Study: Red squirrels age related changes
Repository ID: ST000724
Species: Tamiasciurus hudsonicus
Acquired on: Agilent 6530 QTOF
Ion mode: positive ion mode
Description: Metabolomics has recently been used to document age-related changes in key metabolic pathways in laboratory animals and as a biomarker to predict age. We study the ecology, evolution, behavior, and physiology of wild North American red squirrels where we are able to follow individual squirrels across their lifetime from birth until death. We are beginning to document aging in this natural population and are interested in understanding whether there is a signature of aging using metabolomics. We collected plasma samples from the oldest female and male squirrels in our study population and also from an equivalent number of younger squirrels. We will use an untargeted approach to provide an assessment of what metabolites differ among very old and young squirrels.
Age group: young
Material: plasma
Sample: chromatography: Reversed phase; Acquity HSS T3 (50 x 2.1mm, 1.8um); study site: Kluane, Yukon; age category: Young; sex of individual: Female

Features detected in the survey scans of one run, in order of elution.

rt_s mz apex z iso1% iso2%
1353 557.330 3.9e3 - - -
1353 658.403 3.7e3 - - -
1353 826.515 3.0e3 - - -
1353 581.347 2.9e3 1 52 -
1353 278.244 2.7e3 - - -
1353 690.431 8.6e3 1 56 -
1353 333.240 7.4e3 - - -
1353 260.658 6.5e3 2 34 -
1353 349.270 6.1e3 - - -
1353 415.281 4.9e3 - - -
1353 399.769 4.5e3 - - -
1353 462.297 3.3e3 - - -
1353 445.272 3.1e3 - - -
1353 443.322 3.1e3 - - -
1353 471.318 3.0e3 - - -
1353 619.422 2.9e3 - - -
1353 419.768 2.8e3 - - -
1354 351.255 1.8e4 1 25 -
1354 699.444 1.4e4 1 58 -
1354 440.314 9.5e3 - - -
1354 159.093 8.3e3 2 22 -
1354 302.649 7.5e3 2 35 -
1354 333.153 6.5e3 - - -
1354 441.316 5.2e3 - - -
1354 433.280 4.9e3 - - -
1354 628.317 4.8e3 - - -
1354 567.344 4.5e3 2 61 -
1354 301.211 4.4e3 - - -
1354 301.650 3.5e3 - - -
1354 689.423 3.4e3 - - -
1354 261.219 3.4e3 - - -
1354 303.649 3.3e3 - - -
1354 597.352 2.7e3 - - -
1354 324.204 2.7e3 - - -
1354 305.245 1.2e4 1 22 -
1354 365.266 9.0e3 - - -
1354 116.986 5.4e3 - - -
1354 101.965 5.4e3 - - -
1354 283.263 4.7e3 - - -
1354 666.434 4.0e3 1 58 -
